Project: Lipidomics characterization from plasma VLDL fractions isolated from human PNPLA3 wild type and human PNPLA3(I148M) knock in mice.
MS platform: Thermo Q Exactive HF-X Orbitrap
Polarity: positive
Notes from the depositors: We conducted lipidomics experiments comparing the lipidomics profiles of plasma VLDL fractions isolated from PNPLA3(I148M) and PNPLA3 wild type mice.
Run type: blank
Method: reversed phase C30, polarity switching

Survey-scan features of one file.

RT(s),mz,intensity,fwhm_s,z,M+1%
1203,1566.4519,9.9e5,6,1,120
1203,1551.4323,8.3e5,6,1,140
1212,709.6132,8.7e5,357,-,-
1213,1272.1176,5.3e5,5,1,82
1215,1250.1361,5.8e5,7,1,99
1215,1573.4303,1.9e7,5,1,128
1215,1572.4296,1.2e7,5,-,-
1215,1640.4716,9.3e5,5,1,131
1215,1600.4416,9.0e5,5,1,130
1215,1625.4547,7.9e5,5,1,125
1215,1599.4432,5.7e5,4,-,-
1215,1639.4705,5.2e5,4,-,-
1217,619.5958,1.8e6,93,1,39
1219,880.7177,6.5e5,6,1,70
1222,1571.3707,5.3e5,6,-,-
1222,1548.3853,5.2e5,5,1,97
1224,1565.4138,6.3e5,6,1,105
1227,1646.4485,1.0e7,5,1,158
1227,1700.4741,8.9e5,5,1,114
1227,1714.4892,8.3e5,4,1,127
1227,1674.4633,7.3e5,5,1,144
1229,931.9157,5.3e5,6,1,65
1229,973.8672,1.1e6,8,1,67
1229,968.9174,9.5e5,6,1,66
1229,559.5563,5.7e5,60,-,-
1230,951.8854,8.3e5,7,1,78
1231,592.5880,7.2e5,43,1,46
1237,1774.4959,6.2e5,5,1,139
1238,1720.4686,7.0e6,5,1,160
1238,1789.5093,1.1e6,5,1,96
1238,1788.5086,6.1e5,5,-,-
1242,589.6032,1.1e6,123,-,-
1244,1250.1371,1.3e6,7,1,85
1244,1272.1184,9.8e5,6,1,72
1245,1267.1624,6.8e5,6,1,95
1245,590.6065,6.5e5,89,-,-
1247,1848.5147,6.1e5,5,1,104
1247,1862.5309,5.8e5,5,1,127
1248,1794.4875,5.3e6,5,1,169
1254,661.6628,1.1e6,102,-,-
